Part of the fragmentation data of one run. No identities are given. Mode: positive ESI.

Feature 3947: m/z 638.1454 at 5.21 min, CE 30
- 51.0382 [49]
- 52.9371 [47]
- 437.3302 [67]
- 606.1687 [61]
- 638.1429 [100]

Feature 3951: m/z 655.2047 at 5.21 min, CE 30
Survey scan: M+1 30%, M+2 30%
- 197.9240 [78]
- 225.2223 [78]
- 275.0709 [83]
- 287.0598 [94]
- 468.8660 [100]

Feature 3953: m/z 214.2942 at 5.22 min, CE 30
- 77.0951 [8]
- 97.0163 [10]
- 191.0241 [31]
- 211.2176 [100]

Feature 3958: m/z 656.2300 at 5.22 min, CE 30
- 62.0316 [61]
- 73.0473 [88]
- 161.1547 [68]
- 166.8878 [53]
- 184.1980 [60]
- 285.0092 [71]
- 349.6896 [59]
- 355.0673 [100]

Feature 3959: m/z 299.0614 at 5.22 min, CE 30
- 65.9160 [4]
- 82.9100 [3]
- 111.9257 [3]
- 281.0507 [16]
- 283.0302 [5]
- 299.0611 [100]

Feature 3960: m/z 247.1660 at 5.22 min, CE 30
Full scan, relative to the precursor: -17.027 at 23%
- 65.0393 [7]
- 73.9961 [8]
- 124.0869 [100]
- 124.9551 [7]
- 135.8619 [9]
- 192.7965 [8]
- 222.2654 [9]

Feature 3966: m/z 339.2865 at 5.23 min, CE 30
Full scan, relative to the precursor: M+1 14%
- 78.0447 [14]
- 89.0533 [13]
- 128.9366 [13]
- 131.8753 [13]
- 146.9049 [13]
- 169.7955 [14]
- 198.7624 [14]
- 211.9564 [26]
- 211.9699 [100]
- 211.9822 [21]
- 224.0228 [12]
- 229.1360 [13]
- 234.0320 [13]
- 240.8092 [13]
- 243.2412 [13]
- 339.2861 [70]

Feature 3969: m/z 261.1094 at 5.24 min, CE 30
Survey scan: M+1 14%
- 62.9824 [5]
- 83.1171 [4]
- 181.9012 [4]
- 210.2292 [62]
- 261.1094 [100]

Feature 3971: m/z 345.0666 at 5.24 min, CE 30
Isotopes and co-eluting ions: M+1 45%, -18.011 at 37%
- 51.9279 [8]
- 77.9795 [10]
- 208.2153 [9]
- 211.0181 [19]
- 211.0299 [100]
- 268.9780 [42]
- 285.0096 [22]
- 312.0220 [9]

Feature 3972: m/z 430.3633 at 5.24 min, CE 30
- 73.0473 [73]
- 74.0467 [15]
- 91.0577 [67]
- 92.0572 [11]
- 92.0611 [12]
- 92.9035 [11]
- 112.8417 [10]
- 145.9354 [10]
- 149.0449 [23]
- 164.0353 [11]
- 167.0551 [56]
- 211.0107 [79]
- 211.0262 [44]
- 211.0370 [15]
- 311.2937 [12]
- 342.0182 [20]
- 359.0293 [19]
- 360.0275 [100]

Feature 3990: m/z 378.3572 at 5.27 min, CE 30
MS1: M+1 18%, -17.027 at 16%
- 54.8997 [44]
- 89.0600 [100]
- 134.8836 [41]
- 152.1753 [43]
- 159.1166 [41]
- 198.9476 [43]
- 201.0797 [48]
- 285.3585 [46]

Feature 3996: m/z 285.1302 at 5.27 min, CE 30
- 63.9505 [29]
- 97.0762 [49]
- 132.9056 [26]
- 189.1017 [37]
- 212.8068 [100]
- 212.8237 [100]
- 212.9217 [33]
- 225.0419 [35]
- 243.0833 [91]
- 256.8708 [31]
- 268.9780 [71]
- 285.1306 [55]

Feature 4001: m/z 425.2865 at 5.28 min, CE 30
- 89.0602 [15]
- 90.9769 [10]
- 133.9166 [10]
- 237.0870 [9]
- 295.9767 [12]
- 391.2911 [9]
- 418.2606 [10]
- 425.2866 [100]

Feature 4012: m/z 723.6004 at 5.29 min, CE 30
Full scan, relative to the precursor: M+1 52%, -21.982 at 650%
- 55.0702 [3]
- 56.0857 [4]
- 75.0289 [4]
- 89.9762 [3]
- 287.9611 [3]
- 316.0172 [4]
- 319.0786 [4]
- 432.4113 [4]
- 700.0908 [6]
- 723.5994 [100]

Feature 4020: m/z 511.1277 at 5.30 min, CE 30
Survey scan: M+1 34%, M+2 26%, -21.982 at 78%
- 55.0713 [47]
- 144.1418 [61]
- 505.5144 [62]
- 511.1264 [100]

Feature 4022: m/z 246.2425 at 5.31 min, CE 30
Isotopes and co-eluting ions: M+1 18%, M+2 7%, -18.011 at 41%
- 82.0745 [5]
- 84.9599 [5]
- 145.9216 [4]
- 165.2064 [4]
- 186.8089 [4]
- 211.9567 [20]
- 211.9695 [14]
- 246.2421 [100]

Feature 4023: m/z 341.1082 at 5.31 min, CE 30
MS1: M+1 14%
- 116.0831 [9]
- 116.0883 [8]
- 176.2016 [8]
- 179.7983 [8]
- 186.8952 [8]
- 211.0206 [100]
- 221.1400 [8]
- 241.0396 [8]
- 281.0508 [12]
- 299.0610 [73]

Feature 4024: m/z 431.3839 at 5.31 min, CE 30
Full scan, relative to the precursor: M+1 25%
- 62.0138 [16]
- 73.0473 [28]
- 76.9032 [12]
- 91.0576 [14]
- 114.0736 [12]
- 167.0555 [20]
- 199.8105 [12]
- 211.0937 [100]
- 211.1061 [28]
- 211.1125 [21]
- 304.9257 [13]
- 321.2117 [14]

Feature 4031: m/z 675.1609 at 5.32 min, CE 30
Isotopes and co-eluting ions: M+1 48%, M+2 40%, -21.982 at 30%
- 53.0786 [14]
- 78.9998 [13]
- 160.8734 [16]
- 197.1203 [17]
- 211.1045 [100]
- 211.1171 [53]

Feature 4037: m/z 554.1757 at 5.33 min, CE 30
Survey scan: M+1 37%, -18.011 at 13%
- 59.9990 [83]
- 61.9863 [83]
- 95.9346 [100]
- 111.9187 [83]
- 148.8327 [79]
- 170.9559 [79]
- 185.0588 [82]
- 270.0490 [90]
- 287.0808 [91]
- 418.1600 [93]
- 465.5661 [87]
- 485.0262 [79]
- 516.4244 [83]

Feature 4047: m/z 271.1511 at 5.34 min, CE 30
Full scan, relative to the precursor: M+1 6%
- 78.0846 [9]
- 104.9952 [10]
- 119.0855 [12]
- 161.8144 [10]
- 175.1478 [11]
- 189.1021 [13]
- 211.0937 [14]
- 213.8053 [33]
- 213.8180 [21]
- 229.1036 [18]
- 271.1510 [100]

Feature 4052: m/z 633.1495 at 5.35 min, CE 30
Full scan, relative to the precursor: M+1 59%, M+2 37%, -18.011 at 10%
- 79.9297 [16]
- 97.0665 [14]
- 241.1853 [17]
- 267.8253 [16]
- 271.9804 [16]
- 272.9416 [16]
- 325.2973 [18]
- 369.2589 [16]
- 519.3801 [18]
- 633.1475 [100]

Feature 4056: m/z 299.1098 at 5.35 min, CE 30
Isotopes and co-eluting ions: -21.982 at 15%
- 88.1004 [57]
- 92.0066 [47]
- 106.1351 [53]
- 242.9041 [50]
- 268.1192 [56]
- 272.9843 [44]
- 299.1100 [100]

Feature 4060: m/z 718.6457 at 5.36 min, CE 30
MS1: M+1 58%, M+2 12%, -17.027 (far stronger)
- 89.0600 [29]
- 89.9271 [10]
- 120.1157 [10]
- 145.1131 [11]
- 145.8407 [10]
- 158.8315 [9]
- 211.0618 [31]
- 211.0744 [100]
- 259.1164 [9]
- 384.3249 [33]
- 412.4802 [10]
- 575.2518 [11]
- 677.4272 [12]

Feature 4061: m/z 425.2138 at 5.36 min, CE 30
- 89.0601 [100]
- 113.9873 [54]
- 133.0858 [64]
- 165.1995 [57]
- 262.8405 [80]
- 377.0518 [60]
- 410.9999 [55]

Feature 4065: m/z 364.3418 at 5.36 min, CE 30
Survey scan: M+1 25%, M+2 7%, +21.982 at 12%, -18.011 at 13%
- 89.0601 [33]
- 151.0962 [36]
- 206.9264 [19]
- 212.0716 [100]
- 212.0843 [53]
- 326.2567 [20]

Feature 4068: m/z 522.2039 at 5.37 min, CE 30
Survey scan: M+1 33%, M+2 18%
- 54.0814 [44]
- 68.0802 [43]
- 99.0307 [48]
- 131.0966 [45]
- 131.9378 [55]
- 135.9805 [55]
- 359.0278 [100]
- 396.4564 [51]
- 419.6639 [53]

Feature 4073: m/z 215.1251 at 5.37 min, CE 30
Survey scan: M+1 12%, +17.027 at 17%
- 65.9076 [7]
- 99.0418 [9]
- 109.1418 [8]
- 174.9130 [6]
- 215.1252 [100]

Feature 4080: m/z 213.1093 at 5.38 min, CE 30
- 64.0763 [43]
- 88.0762 [58]
- 149.0479 [33]
- 213.1108 [100]

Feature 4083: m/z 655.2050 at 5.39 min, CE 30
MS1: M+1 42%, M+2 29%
- 128.1384 [100]
- 150.9972 [91]
- 206.8750 [93]
- 308.2011 [89]
- 406.0884 [87]
- 519.8113 [88]

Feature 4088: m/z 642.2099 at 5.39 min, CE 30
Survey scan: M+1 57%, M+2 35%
- 61.9832 [15]
- 65.0247 [17]
- 93.9601 [13]
- 96.8605 [15]
- 110.0807 [17]
- 128.8905 [16]
- 158.0714 [17]
- 172.0913 [15]
- 211.2117 [73]
- 211.2246 [100]
- 220.7873 [15]
- 249.0851 [18]
- 283.9917 [16]
- 350.9986 [15]
- 367.4036 [16]
- 457.0459 [16]

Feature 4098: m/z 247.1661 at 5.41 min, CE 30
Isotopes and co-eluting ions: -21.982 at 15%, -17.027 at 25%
- 59.0326 [7]
- 82.8809 [7]
- 124.0868 [100]
- 213.2097 [7]

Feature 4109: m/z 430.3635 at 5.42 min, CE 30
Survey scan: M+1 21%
- 64.0875 [15]
- 91.0577 [21]
- 129.0955 [14]
- 141.9593 [13]
- 211.9222 [21]
- 211.9344 [100]
- 360.0288 [21]

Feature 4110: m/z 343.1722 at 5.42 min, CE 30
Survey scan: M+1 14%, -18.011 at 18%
- 105.0337 [63]
- 163.0749 [100]
- 165.0362 [19]
- 169.0474 [15]
- 211.8772 [16]
- 211.8962 [20]
- 211.9159 [46]
- 211.9355 [19]
- 255.0184 [17]
- 301.0583 [18]
- 301.1254 [20]
- 333.9182 [18]
- 343.1733 [20]

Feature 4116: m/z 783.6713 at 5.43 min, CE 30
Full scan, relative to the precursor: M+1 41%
- 61.9408 [12]
- 83.0608 [100]
- 98.0996 [12]
- 202.1367 [12]
- 244.8849 [11]
- 384.3266 [16]
- 406.6559 [13]

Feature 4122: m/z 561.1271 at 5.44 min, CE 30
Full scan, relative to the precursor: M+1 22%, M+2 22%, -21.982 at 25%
- 55.0261 [17]
- 177.9195 [17]
- 210.1926 [16]
- 210.2269 [19]
- 210.2416 [46]
- 210.2598 [100]
- 527.9348 [18]

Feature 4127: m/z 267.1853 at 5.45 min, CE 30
- 58.0330 [16]
- 98.9844 [34]
- 112.1294 [17]
- 161.9973 [41]
- 176.8904 [18]
- 183.0916 [81]
- 185.9033 [43]
- 199.0061 [18]
- 213.7827 [41]
- 213.7950 [58]
- 250.0223 [20]
- 267.1849 [100]

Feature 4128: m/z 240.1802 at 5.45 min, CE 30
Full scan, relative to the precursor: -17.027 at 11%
- 89.0599 [70]
- 91.0329 [50]
- 133.0859 [58]
- 149.0551 [51]
- 213.7785 [100]

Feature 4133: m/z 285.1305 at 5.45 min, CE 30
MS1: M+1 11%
- 54.0499 [31]
- 54.0710 [30]
- 97.0762 [100]
- 149.0586 [35]
- 159.8494 [33]
- 178.1375 [30]
- 189.1017 [83]
- 200.8105 [30]
- 217.2202 [30]
- 229.7369 [29]
- 243.0834 [92]
- 285.1313 [65]

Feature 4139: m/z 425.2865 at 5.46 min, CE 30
- 59.0731 [9]
- 133.0856 [12]
- 293.2356 [11]
- 425.2866 [100]

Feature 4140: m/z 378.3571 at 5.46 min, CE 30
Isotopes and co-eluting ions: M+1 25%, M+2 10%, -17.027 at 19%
- 89.0601 [60]
- 103.9529 [43]
- 147.0820 [53]
- 337.1042 [100]

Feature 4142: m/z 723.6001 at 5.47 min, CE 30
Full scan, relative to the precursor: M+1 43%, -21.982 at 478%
- 78.9821 [3]
- 130.1358 [4]
- 151.1580 [3]
- 161.9589 [6]
- 233.0851 [4]
- 238.9404 [3]
- 245.1337 [4]
- 278.8264 [4]
- 699.7590 [4]
- 723.5994 [100]

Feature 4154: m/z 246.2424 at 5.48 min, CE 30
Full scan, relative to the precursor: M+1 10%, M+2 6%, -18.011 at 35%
- 72.8844 [5]
- 84.9602 [8]
- 121.1587 [4]
- 144.8225 [5]
- 211.0228 [52]
- 246.2423 [100]

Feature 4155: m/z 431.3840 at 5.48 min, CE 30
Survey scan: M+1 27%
- 85.0113 [11]
- 210.0856 [22]
- 210.0935 [91]
- 210.1062 [100]

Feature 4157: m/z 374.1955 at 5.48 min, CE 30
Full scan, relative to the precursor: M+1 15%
- 50.0174 [79]
- 50.0616 [82]
- 111.0392 [92]
- 131.9978 [100]
- 204.0873 [84]
- 286.0099 [100]

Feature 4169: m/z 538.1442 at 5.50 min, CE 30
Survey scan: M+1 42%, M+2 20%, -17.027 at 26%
- 51.9459 [52]
- 73.9787 [53]
- 86.8661 [52]
- 162.0006 [64]
- 205.2184 [53]
- 223.0634 [100]
- 238.9122 [54]
- 272.0941 [55]
- 299.0623 [64]
- 333.7874 [50]
- 397.4895 [53]

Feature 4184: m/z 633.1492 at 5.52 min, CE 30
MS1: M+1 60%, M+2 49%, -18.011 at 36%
- 116.8431 [87]
- 191.0209 [67]
- 219.2561 [72]
- 261.0572 [74]
- 320.0202 [70]
- 633.1481 [100]

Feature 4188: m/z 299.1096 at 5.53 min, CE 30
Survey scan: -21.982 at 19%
- 52.8995 [38]
- 68.0849 [34]
- 72.9844 [41]
- 88.8740 [32]
- 111.0918 [37]
- 112.9253 [33]
- 134.9544 [40]
- 299.1084 [100]

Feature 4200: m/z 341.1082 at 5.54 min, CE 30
- 64.9004 [15]
- 118.0737 [17]
- 143.8348 [15]
- 155.8436 [15]
- 187.8762 [19]
- 192.0241 [15]
- 211.9416 [25]
- 211.9577 [24]
- 221.7697 [18]
- 299.0611 [100]

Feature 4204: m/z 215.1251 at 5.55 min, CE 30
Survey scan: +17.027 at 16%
- 67.0038 [6]
- 99.0417 [8]
- 116.9943 [6]
- 175.9874 [7]
- 194.2258 [6]
- 212.2101 [31]
- 212.2229 [22]
- 215.1249 [100]

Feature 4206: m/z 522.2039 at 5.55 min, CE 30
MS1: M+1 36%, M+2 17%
- 55.9932 [76]
- 74.0225 [90]
- 79.0269 [86]
- 298.8718 [85]
- 321.2069 [86]
- 357.0545 [100]
- 519.3156 [83]

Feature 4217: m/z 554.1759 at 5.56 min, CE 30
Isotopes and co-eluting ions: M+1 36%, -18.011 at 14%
- 50.7849 [16]
- 53.7461 [15]
- 54.7236 [16]
- 62.5015 [17]
- 68.8875 [19]
- 70.1366 [18]
- 76.5389 [19]
- 97.2263 [17]
- 98.3155 [17]
- 112.6720 [18]
- 172.6991 [17]
- 184.2797 [16]
- 194.5972 [16]
- 208.0443 [17]
- 213.4094 [100]
- 302.5599 [29]
- 455.5542 [17]

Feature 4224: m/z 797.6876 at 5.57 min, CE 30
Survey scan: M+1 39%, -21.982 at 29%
- 82.9960 [10]
- 90.8691 [12]
- 97.0762 [100]
- 109.9731 [11]
- 184.0730 [12]
- 343.7410 [12]
- 501.9736 [12]

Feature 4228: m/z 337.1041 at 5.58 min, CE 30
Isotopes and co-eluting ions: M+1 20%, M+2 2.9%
- 61.9877 [9]
- 124.1485 [6]
- 302.8377 [6]
- 337.1040 [100]

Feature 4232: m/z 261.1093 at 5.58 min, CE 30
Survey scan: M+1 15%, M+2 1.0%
- 151.0660 [3]
- 174.9189 [3]
- 210.2192 [7]
- 210.2263 [26]
- 210.2390 [14]
- 210.2449 [6]
- 230.2497 [3]
- 236.9693 [4]
- 261.1090 [100]

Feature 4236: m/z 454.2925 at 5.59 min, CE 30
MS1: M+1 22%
- 54.9798 [26]
- 59.0578 [24]
- 89.0599 [26]
- 100.1160 [25]
- 191.2027 [27]
- 210.8108 [30]
- 210.8297 [100]
- 210.8482 [47]
- 301.1413 [43]
- 329.0776 [24]
- 385.3010 [28]
- 405.0705 [28]
- 413.2656 [87]

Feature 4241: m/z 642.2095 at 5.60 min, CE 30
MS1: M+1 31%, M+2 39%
- 87.8722 [20]
- 166.9478 [22]
- 169.1576 [21]
- 213.8052 [42]
- 213.8173 [100]
- 406.7432 [20]
- 510.7104 [24]
- 548.0967 [21]
- 555.0735 [28]

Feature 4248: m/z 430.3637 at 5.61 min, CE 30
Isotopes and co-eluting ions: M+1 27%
- 50.0082 [20]
- 64.0756 [19]
- 64.0775 [25]
- 64.9741 [21]
- 110.1287 [25]
- 182.9289 [24]
- 210.9943 [21]
- 211.0167 [100]
- 211.0380 [30]
- 410.4326 [23]

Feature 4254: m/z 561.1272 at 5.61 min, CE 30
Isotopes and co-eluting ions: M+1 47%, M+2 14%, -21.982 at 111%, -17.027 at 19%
- 50.0525 [16]
- 96.1176 [17]
- 161.8266 [22]
- 210.2587 [100]
- 214.0762 [23]
- 229.1156 [19]
- 306.2347 [23]
- 356.4381 [21]
- 393.3937 [22]
- 457.1470 [24]

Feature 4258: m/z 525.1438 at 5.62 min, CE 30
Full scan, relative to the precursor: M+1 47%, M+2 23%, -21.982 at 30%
- 51.9117 [12]
- 56.9715 [13]
- 72.9836 [12]
- 200.9674 [12]
- 210.9400 [12]
- 211.9256 [100]
- 262.9201 [12]
- 279.7059 [13]
- 280.0211 [12]
- 326.1891 [14]
- 486.2115 [14]
- 522.0018 [14]
- 525.1431 [23]

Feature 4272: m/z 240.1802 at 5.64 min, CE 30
- 184.1736 [50]
- 188.8932 [50]
- 195.1218 [67]
- 213.7769 [100]
- 213.7964 [57]

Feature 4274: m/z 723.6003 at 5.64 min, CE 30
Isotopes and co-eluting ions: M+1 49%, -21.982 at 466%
- 78.0203 [2]
- 82.9564 [2]
- 86.1018 [2]
- 90.9867 [2]
- 202.2210 [3]
- 422.0470 [3]
- 439.8783 [3]
- 502.4132 [2]
- 667.2305 [2]
- 699.7834 [5]
- 723.5989 [100]

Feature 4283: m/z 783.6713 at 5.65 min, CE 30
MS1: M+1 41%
- 83.0607 [100]
- 153.9590 [9]
- 158.0254 [8]
- 161.8036 [10]
- 211.9202 [13]
- 211.9298 [83]
- 223.2098 [10]
- 332.2738 [10]
- 367.3726 [9]
- 384.3246 [20]
- 415.4467 [9]
- 517.7953 [10]

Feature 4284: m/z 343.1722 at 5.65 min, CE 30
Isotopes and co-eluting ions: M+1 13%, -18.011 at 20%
- 51.9274 [18]
- 51.9443 [17]
- 56.9551 [16]
- 105.0338 [33]
- 127.8647 [18]
- 163.0752 [100]
- 191.0491 [18]
- 192.8009 [17]
- 203.9310 [19]
- 211.9040 [23]
- 211.9214 [72]
- 301.1245 [22]
- 302.8324 [20]
- 343.1725 [31]

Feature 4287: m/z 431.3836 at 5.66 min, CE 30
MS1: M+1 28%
- 86.8866 [89]
- 209.2012 [95]
- 257.2192 [96]
- 330.8963 [100]

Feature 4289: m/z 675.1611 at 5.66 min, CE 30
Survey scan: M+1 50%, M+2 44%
- 86.9515 [75]
- 123.0439 [89]
- 218.2657 [76]
- 279.9779 [85]
- 318.0002 [81]
- 331.9062 [86]
- 353.3817 [87]
- 381.2531 [85]
- 385.3089 [97]
- 447.7041 [100]
- 654.2779 [83]

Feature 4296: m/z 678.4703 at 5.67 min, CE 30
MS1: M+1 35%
- 61.0195 [6]
- 103.9118 [7]
- 184.0730 [100]
- 202.2338 [7]
- 230.8495 [8]
- 265.2435 [9]

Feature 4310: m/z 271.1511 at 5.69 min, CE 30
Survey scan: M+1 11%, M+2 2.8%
- 62.9081 [7]
- 67.0904 [7]
- 74.0640 [6]
- 96.9034 [7]
- 110.1457 [6]
- 118.0454 [6]
- 167.1042 [10]
- 211.0938 [12]
- 214.1085 [31]
- 229.1043 [12]
- 255.0033 [6]
- 256.1286 [6]
- 271.1508 [100]

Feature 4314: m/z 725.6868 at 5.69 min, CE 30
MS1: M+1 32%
- 50.9991 [47]
- 95.9443 [53]
- 140.0338 [47]
- 190.1615 [60]
- 258.7628 [46]
- 259.9917 [46]
- 381.3821 [100]
- 384.3252 [70]
- 448.9140 [46]
- 482.0634 [49]
- 513.2148 [52]
- 699.6941 [63]

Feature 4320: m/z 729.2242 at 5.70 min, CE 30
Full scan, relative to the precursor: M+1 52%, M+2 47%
- 101.0525 [86]
- 106.9392 [90]
- 141.0126 [80]
- 221.2828 [72]
- 226.2615 [87]
- 239.2300 [75]
- 258.0190 [93]
- 364.2365 [86]
- 366.6970 [77]
- 391.1075 [100]
- 417.8384 [94]
- 502.2385 [82]
- 515.7551 [90]
- 518.1230 [78]
- 571.5591 [89]
- 600.6530 [87]
- 600.7049 [92]
- 645.9388 [82]

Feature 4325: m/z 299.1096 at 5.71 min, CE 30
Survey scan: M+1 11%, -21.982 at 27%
- 113.8718 [47]
- 137.8820 [51]
- 189.1873 [46]
- 194.0217 [56]
- 204.2440 [51]
- 245.0592 [55]
- 294.7165 [62]
- 299.1087 [100]

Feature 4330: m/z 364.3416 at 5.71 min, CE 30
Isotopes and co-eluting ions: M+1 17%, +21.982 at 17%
- 59.0794 [8]
- 89.0600 [17]
- 186.1870 [8]
- 211.0697 [100]
- 284.1637 [10]
- 292.0090 [9]

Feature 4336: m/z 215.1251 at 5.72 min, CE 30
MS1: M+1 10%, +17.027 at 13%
- 55.0247 [8]
- 64.0757 [9]
- 95.0860 [8]
- 99.0419 [10]
- 99.0502 [9]
- 141.9323 [8]
- 151.8297 [9]
- 168.9325 [10]
- 211.9565 [74]
- 215.1253 [100]

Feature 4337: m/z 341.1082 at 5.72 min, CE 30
- 57.9313 [14]
- 62.0815 [13]
- 70.9443 [14]
- 75.9747 [14]
- 86.0149 [13]
- 130.1590 [14]
- 146.0150 [13]
- 161.0305 [16]
- 167.9426 [13]
- 167.9779 [14]
- 169.1168 [16]
- 197.8355 [14]
- 214.1492 [20]
- 214.1594 [76]
- 269.8015 [14]
- 281.0511 [18]
- 296.1630 [15]
- 299.0606 [100]

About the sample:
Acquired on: Thermo Q Exactive HF-X Orbitrap
Method: reversed phase C30, polarity switching
Run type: pooled QC
Sample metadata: sample source: Plasma VLDL Fraction; chromatography: Reversed phase; Thermo Accucore C30 (150 x 2.1 mm, 2.6 µm); material: Blood (plasma); sec fraction: QC Pool
Dataset: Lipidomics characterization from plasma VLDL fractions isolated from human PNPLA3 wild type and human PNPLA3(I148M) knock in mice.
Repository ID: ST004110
